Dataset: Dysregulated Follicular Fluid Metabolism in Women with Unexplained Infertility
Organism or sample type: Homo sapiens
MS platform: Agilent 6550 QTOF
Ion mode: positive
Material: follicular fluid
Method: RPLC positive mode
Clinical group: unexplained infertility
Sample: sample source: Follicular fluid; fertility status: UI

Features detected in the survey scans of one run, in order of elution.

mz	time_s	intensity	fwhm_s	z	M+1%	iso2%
385.162	379	2.2e3	71	-	-	-
564.307	379	2.0e3	14	-	-	-
271.167	379	2.0e3	37	-	-	-
186.184	379	1.9e3	24	-	-	-
191.105	379	1.5e3	31	-	-	-
256.212	379	1.5e3	24	-	-	-
127.074	379	1.4e3	24	-	-	-
384.770	382	9.3e3	23	2	57	-
362.266	382	6.4e3	34	1	32	-
350.171	382	6.3e3	31	-	-	-
474.323	382	5.2e3	27	-	-	-
184.168	382	4.0e3	13	-	-	-
221.116	382	3.3e3	83	-	-	-
272.126	382	2.9e3	49	-	-	-
601.369	382	2.7e3	17	-	-	-
490.320	382	2.7e3	13	-	-	-
352.168	382	2.5e3	20	-	-	-
270.193	382	2.5e3	70	-	-	-
372.271	382	1.9e3	37	-	-	-
247.142	382	1.8e3	34	-	-	-
206.164	382	1.8e3	41	-	-	-
469.181	382	1.5e3	31	-	-	-
261.184	382	1.5e3	31	-	-	-
277.179	386	1.0e4	34	1	22	-
434.777	386	9.1e3	17	2	54	-
425.308	386	8.2e3	17	-	-	-
414.225	386	6.0e3	27	-	-	-
291.193	386	4.9e3	41	-	-	-
309.201	386	3.6e3	69	-	-	-
217.157	386	3.2e3	93	-	-	-
215.141	386	3.1e3	133	-	-	-
488.338	386	2.7e3	14	-	-	-
177.163	386	2.2e3	115	-	-	-
148.112	386	2.0e3	49	-	-	-
231.136	386	1.9e3	27	-	-	-
220.171	386	1.6e3	13	-	-	-
604.350	389	1.2e4	10	-	-	-
463.300	389	1.1e4	31	1	28	-
135.080	389	1.1e4	36	-	-	-
437.309	389	1.0e4	33	-	-	-
609.305	389	1.0e4	10	-	-	-
587.324	389	9.1e3	10	-	-	-
438.316	389	6.2e3	24	-	-	-
191.141	389	5.8e3	66	-	-	-
149.095	389	5.5e3	31	-	-	-
308.194	389	5.2e3	30	-	-	-
453.165	389	3.9e3	33	-	-	-
458.237	389	2.9e3	34	-	-	-
195.173	389	2.7e3	41	-	-	-
488.303	389	2.2e3	14	-	-	-
102.046	389	2.1e3	77	-	-	-
354.261	389	1.8e3	36	-	-	-
473.108	389	1.7e3	31	-	-	-
263.161	389	1.4e3	27	-	-	-
366.261	392	1.3e4	30	-	-	-
474.282	392	1.3e4	27	1	31	-
548.359	392	9.9e3	13	-	-	-
269.164	392	9.0e3	33	1	23	-
358.256	392	9.0e3	21	1	22	-
281.137	392	8.4e3	30	1	17	-
190.125	392	7.3e3	14	-	-	-
504.275	392	7.1e3	24	1	32	-
441.205	392	6.9e3	27	1	46	-
103.054	392	6.2e3	105	-	-	-
295.116	392	4.2e3	33	-	-	-
397.198	392	3.8e3	33	-	-	-
104.061	392	2.9e3	30	-	-	-
267.194	392	2.5e3	31	-	-	-
209.116	392	2.0e3	27	-	-	-
500.297	392	2.0e3	13	-	-	-
224.200	392	2.0e3	30	-	-	-
139.074	392	1.7e3	34	-	-	-
455.279	396	1.3e4	34	1	26	-
317.209	396	1.1e4	24	1	23	-
571.318	396	5.6e3	26	1	35	-
477.264	396	5.3e3	14	-	-	-
485.269	396	5.1e3	23	-	-	-
133.064	396	3.6e3	92	-	-	-
290.267	396	3.4e3	40	-	-	-
241.202	396	3.4e3	26	-	-	-
163.147	396	3.3e3	135	-	-	-
459.219	396	3.1e3	24	-	-	-
518.349	396	3.0e3	14	-	-	-
363.214	396	2.0e3	67	-	-	-
373.174	396	1.9e3	17	-	-	-
440.209	396	1.8e3	17	-	-	-
188.069	396	1.8e3	34	-	-	-
331.128	399	1.2e4	30	1	20	-
343.291	399	1.1e4	20	-	-	-
107.085	399	1.1e4	57	-	-	-
119.049	399	9.7e3	109	-	-	-
418.224	399	7.6e3	56	1	26	-
240.230	399	7.5e3	23	-	-	-
244.225	399	6.9e3	34	-	-	-
221.152	399	6.0e3	37	-	-	-
480.401	399	5.7e3	27	1	41	-
162.127	399	4.3e3	20	-	-	-
403.173	399	3.1e3	51	-	-	-
200.199	399	3.1e3	26	-	-	-
185.065	399	2.8e3	279	-	-	-
530.293	399	2.8e3	20	-	-	-
214.215	399	2.4e3	37	-	-	-
417.332	399	2.1e3	17	-	-	-
203.105	399	2.0e3	47	-	-	-
205.194	399	1.8e3	20	-	-	-
476.252	399	1.6e3	27	-	-	-
648.376	402	1.1e4	13	-	-	-
288.250	402	1.1e4	35	-	-	-
653.331	402	6.4e3	13	-	-	-
195.080	402	6.1e3	29	-	-	-
267.121	402	6.0e3	56	-	-	-
386.287	402	5.8e3	67	-	-	-
441.784	402	4.8e3	13	2	62	-
179.083	402	4.4e3	42	-	-	-
374.265	402	3.5e3	22	-	-	-
223.167	402	3.4e3	129	-	-	-
301.177	402	3.2e3	30	-	-	-
312.209	402	3.1e3	40	-	-	-
374.285	402	3.1e3	43	-	-	-
284.125	402	2.5e3	35	-	-	-
175.015	402	2.4e3	43	-	-	-
478.293	402	2.3e3	19	-	-	-
538.334	402	2.2e3	23	-	-	-
265.214	402	2.2e3	32	-	-	-
225.183	402	2.0e3	84	-	-	-
267.188	402	2.0e3	16	-	-	-
285.216	402	2.0e3	44	-	-	-
193.190	402	1.8e3	23	-	-	-
289.174	402	1.5e3	50	-	-	-
311.199	406	1.3e4	32	-	-	-
251.069	406	9.7e3	29	1	17	-
223.074	406	9.1e3	29	-	-	-
325.142	406	8.9e3	29	1	22	-
167.083	406	6.7e3	35	-	-	-
519.313	406	2.7e3	49	-	-	-
249.111	406	2.3e3	49	-	-	-
285.184	406	1.9e3	51	-	-	-
322.238	406	1.7e3	16	-	-	-
516.335	409	1.3e4	13	-	-	-
272.257	409	1.1e4	37	1	19	-
499.307	409	8.5e3	13	-	-	-
165.069	409	5.6e3	56	-	-	-
153.126	409	5.6e3	49	-	-	-
113.059	409	4.9e3	319	-	-	-
265.179	409	2.8e3	37	-	-	-
223.132	409	2.6e3	44	-	-	-
251.104	409	2.4e3	23	-	-	-
244.261	409	2.4e3	39	-	-	-
177.067	409	2.2e3	46	-	-	-
347.123	412	5.9e3	25	-	-	-
351.210	412	3.7e3	41	-	-	-
178.076	412	2.6e3	35	-	-	-
483.349	412	2.4e3	19	-	-	-
150.133	412	2.3e3	26	-	-	-
692.401	415	9.9e3	12	-	-	-
535.031	415	6.5e3	19	-	-	-
449.346	415	5.8e3	25	-	-	-
697.357	415	5.5e3	12	-	-	-
169.101	415	4.3e3	84	-	-	-
447.344	415	4.1e3	31	-	-	-
229.155	415	3.0e3	143	-	-	-
359.277	415	2.6e3	18	-	-	-
419.313	415	2.1e3	30	-	-	-
434.328	415	1.9e3	15	-	-	-
449.146	415	1.8e3	26	-	-	-
411.197	415	1.6e3	23	-	-	-
263.198	415	1.6e3	43	-	-	-
591.355	418	1.3e4	12	-	-	-
133.085	418	1.3e4	36	-	-	-
273.219	418	1.2e4	101	1	23	-
159.116	418	1.2e4	107	1	15	-
613.337	418	1.1e4	12	-	-	-
133.100	418	1.1e4	117	1	14	-
131.084	418	9.7e3	111	-	-	-
141.069	418	9.7e3	107	-	-	-
339.227	418	8.5e3	37	-	-	-
233.188	418	7.4e3	60	-	-	-
171.116	418	6.5e3	104	-	-	-
296.182	418	6.3e3	12	-	-	-
161.131	418	6.0e3	111	-	-	-
397.232	418	6.0e3	33	-	-	-
142.076	418	4.7e3	110	-	-	-
199.147	418	4.6e3	101	-	-	-
152.062	418	4.5e3	111	-	-	-
155.084	418	4.1e3	111	-	-	-
518.308	418	3.7e3	43	-	-	-
241.157	418	3.4e3	91	-	-	-
116.106	418	3.0e3	101	-	-	-
645.446	418	2.7e3	33	-	-	-
214.252	418	2.2e3	37	-	-	-
424.268	418	2.2e3	18	-	-	-
145.064	418	1.5e3	15	-	-	-
154.075	418	1.4e3	15	-	-	-
230.246	421	9.9e3	66	1	13	-
239.177	421	9.3e3	64	1	22	-
560.360	421	8.9e3	18	-	-	-
457.224	421	6.4e3	41	1	46	-
187.147	421	5.9e3	98	-	-	-
213.162	421	5.1e3	101	-	-	-
185.131	421	4.9e3	101	-	-	-
543.334	421	4.6e3	12	-	-	-
209.128	421	4.5e3	44	-	-	-
469.291	421	4.2e3	39	1	39	-
492.365	421	4.1e3	47	-	-	-
163.111	421	3.9e3	146	-	-	-
183.115	421	3.7e3	111	-	-	-
223.144	421	3.5e3	75	-	-	-
189.126	421	3.3e3	94	-	-	-
211.146	421	3.2e3	138	-	-	-
197.130	421	3.1e3	157	-	-	-
225.161	421	2.6e3	128	-	-	-
441.248	421	2.0e3	23	-	-	-
130.075	421	1.9e3	33	-	-	-
414.237	424	1.2e4	36	-	-	-
145.100	424	1.1e4	111	-	-	-
356.277	424	1.0e4	50	1	30	-
369.179	424	9.6e3	33	-	-	-
173.131	424	7.2e3	108	-	-	-
201.163	424	7.1e3	71	-	-	-
215.178	424	7.0e3	84	1	20	-
402.225	424	5.8e3	75	-	-	-
129.068	424	5.5e3	108	-	-	-
395.253	424	5.1e3	50	1	43	-
245.188	424	3.8e3	95	-	-	-
335.218	424	2.4e3	109	-	-	-
453.183	424	2.2e3	26	-	-	-
585.267	424	2.1e3	33	-	-	-
496.394	424	2.1e3	70	-	-	-
257.223	424	2.0e3	24	-	-	-
651.433	424	1.5e3	18	-	-	-
475.284	424	1.3e3	23	-	-	-
473.320	427	1.1e4	43	-	-	-
652.407	427	1.1e4	14	-	-	-
736.428	427	6.7e3	11	-	-	-
635.380	427	5.4e3	14	-	-	-
360.205	427	4.9e3	11	-	-	-
227.177	427	4.3e3	107	-	-	-
476.262	427	4.0e3	78	-	-	-
223.095	427	3.7e3	75	-	-	-
558.287	427	3.6e3	32	-	-	-
368.717	427	3.2e3	14	-	-	-
297.131	427	3.2e3	44	-	-	-
313.118	427	2.7e3	27	-	-	-
379.150	427	2.3e3	40	-	-	-
410.286	427	2.2e3	40	-	-	-
156.091	427	1.9e3	36	-	-	-
181.099	427	1.6e3	36	-	-	-
195.120	433	7.3e3	45	-	-	-
269.207	433	4.1e3	42	-	-	-
237.111	433	3.5e3	56	-	-	-
385.292	433	3.3e3	25	-	-	-
363.109	433	3.1e3	34	-	-	-
226.216	433	2.5e3	47	-	-	-
454.303	433	2.4e3	69	-	-	-
181.049	433	2.3e3	34	-	-	-
430.223	433	1.9e3	51	-	-	-
513.231	433	1.8e3	27	-	-	-
228.267	433	1.6e3	25	-	-	-
631.257	433	1.4e3	18	-	-	-
268.262	435	9.5e3	66	-	-	-
317.113	435	8.7e3	37	-	-	-
189.162	435	4.9e3	134	-	-	-
207.063	435	3.5e3	43	-	-	-
304.282	435	3.2e3	45	-	-	-
667.234	435	2.8e3	31	-	-	-
428.311	435	2.4e3	45	-	-	-
501.308	435	2.2e3	21	-	-	-
403.230	435	2.1e3	48	-	-	-
310.199	438	1.1e4	47	-	-	-
137.095	438	6.3e3	88	-	-	-
382.218	438	4.6e3	17	-	-	-
254.246	438	2.0e3	64	-	-	-
285.184	438	1.7e3	18	-	-	-
608.266	442	3.1e3	42	-	-	-
232.205	442	2.3e3	33	-	-	-
514.345	442	1.9e3	17	-	-	-
313.233	445	1.1e4	13	-	-	-
449.324	445	7.6e3	33	-	-	-
733.459	445	5.6e3	35	1	48	-
607.260	445	4.8e3	47	-	-	-
355.260	445	3.3e3	47	-	-	-
269.264	445	2.0e3	52	-	-	-
469.249	445	1.7e3	22	-	-	-
282.167	445	1.5e3	29	-	-	-
227.069	445	1.3e3	17	-	-	-
633.251	445	1.3e3	17	-	-	-
312.157	450	1.3e4	66	1	24	-
327.229	450	8.3e3	40	1	36	-
431.276	450	3.9e3	38	-	-	-
392.276	450	3.5e3	79	-	-	-
377.194	450	3.4e3	33	-	-	-
422.252	450	3.2e3	37	-	-	-
373.271	450	2.9e3	62	-	-	-
389.266	450	1.3e3	33	-	-	-
464.368	453	7.1e3	47	1	35	-
444.249	453	6.4e3	32	1	33	-
453.295	453	6.3e3	86	-	-	-
336.308	453	5.4e3	35	-	-	-
291.251	453	4.5e3	35	-	-	-
404.230	453	4.5e3	18	-	-	-
450.323	453	3.9e3	37	-	-	-
271.238	453	3.8e3	18	-	-	-
462.291	453	3.5e3	27	-	-	-
175.036	453	3.3e3	360	-	-	-
601.261	453	3.1e3	33	1	51	-
388.301	453	3.0e3	104	-	-	-
280.211	453	2.9e3	54	-	-	-
416.250	453	2.8e3	31	-	-	-
259.167	453	2.7e3	58	-	-	-
501.305	453	2.4e3	40	-	-	-
371.234	453	2.4e3	25	-	-	-
505.275	453	2.2e3	28	-	-	-
466.290	453	2.0e3	23	-	-	-
494.282	453	1.8e3	20	-	-	-
522.393	453	1.6e3	33	-	-	-
239.148	453	1.6e3	22	-	-	-
285.254	453	1.6e3	27	-	-	-
235.204	455	1.3e4	48	1	19	-
494.381	455	1.1e4	35	1	44	-
203.178	455	1.0e4	38	1	21	-
221.189	455	8.5e3	38	-	-	-
283.240	455	7.6e3	60	1	24	-
466.349	455	5.1e3	38	-	-	-
121.101	455	5.0e3	63	-	-	-
399.189	455	4.9e3	28	-	-	-
361.232	455	3.7e3	47	-	-	-
371.197	455	2.9e3	45	-	-	-
338.265	455	1.8e3	24	-	-	-
358.292	460	1.3e4	52	1	24	-
338.224	460	1.1e4	38	-	-	-
457.274	460	6.5e3	34	1	33	-
311.230	460	6.0e3	78	-	-	-
309.202	460	4.7e3	24	-	-	-
275.198	460	3.0e3	65	-	-	-
373.234	460	2.5e3	45	-	-	-
229.194	460	2.2e3	45	-	-	-
335.277	463	1.2e4	31	1	22	-
293.208	463	7.3e3	45	-	-	-
147.116	463	6.8e3	141	-	-	-
293.174	463	6.7e3	42	-	-	-
280.262	463	6.4e3	40	1	26	-
315.156	463	6.3e3	18	-	-	-
480.352	463	5.6e3	31	1	32	-
127.023	463	5.1e3	170	-	-	-
452.319	463	4.7e3	34	-	-	-
383.203	463	3.4e3	24	-	-	-
339.169	463	2.8e3	23	-	-	-
199.167	463	2.7e3	62	-	-	-
385.234	463	2.6e3	28	-	-	-
213.035	463	2.2e3	31	-	-	-
150.112	463	2.1e3	44	-	-	-
340.248	463	2.1e3	55	-	-	-
769.533	463	2.0e3	21	-	-	-
247.204	466	7.4e3	34	-	-	-
339.235	466	4.1e3	27	-	-	-
380.333	466	3.6e3	31	-	-	-
200.200	466	3.4e3	31	-	-	-
265.215	466	1.7e3	23	-	-	-
465.283	466	1.6e3	21	-	-	-
188.070	466	1.6e3	13	-	-	-
187.110	466	1.6e3	64	-	-	-
223.204	466	1.5e3	41	-	-	-
459.273	470	7.1e3	45	-	-	-
406.246	470	5.6e3	15	-	-	-
311.194	470	4.9e3	28	-	-	-
406.277	470	4.9e3	34	-	-	-
446.344	470	3.4e3	34	-	-	-
312.247	470	2.7e3	21	-	-	-
423.268	470	2.6e3	31	-	-	-
379.299	473	1.2e4	57	1	32	-
457.325	473	8.3e3	73	-	-	-
165.126	473	6.3e3	92	-	-	-
301.214	473	5.5e3	30	-	-	-
237.220	473	4.5e3	64	-	-	-
447.204	473	4.3e3	30	-	-	-
492.366	473	3.9e3	44	-	-	-
296.255	473	2.9e3	38	-	-	-
267.172	473	2.5e3	85	-	-	-
375.261	473	2.5e3	75	-	-	-
144.099	473	2.4e3	65	-	-	-
214.252	473	2.3e3	31	-	-	-
347.254	473	2.3e3	37	-	-	-
325.143	473	2.2e3	31	-	-	-
363.249	473	2.2e3	44	-	-	-
492.260	473	2.2e3	35	-	-	-
395.360	473	2.1e3	27	-	-	-
347.275	473	2.0e3	81	-	-	-
401.285	477	5.3e3	21	-	-	-
489.348	477	2.4e3	18	-	-	-
195.134	477	2.3e3	44	-	-	-
481.402	477	2.3e3	55	-	-	-
490.349	480	8.1e3	47	1	38	-
286.234	480	6.0e3	17	-	-	-
428.280	480	5.4e3	44	-	-	-
302.224	480	3.1e3	38	-	-	-
251.177	480	3.1e3	74	-	-	-
355.203	480	2.9e3	33	-	-	-
175.015	480	2.4e3	25	-	-	-
318.296	480	2.3e3	31	-	-	-
400.255	480	1.9e3	14	-	-	-
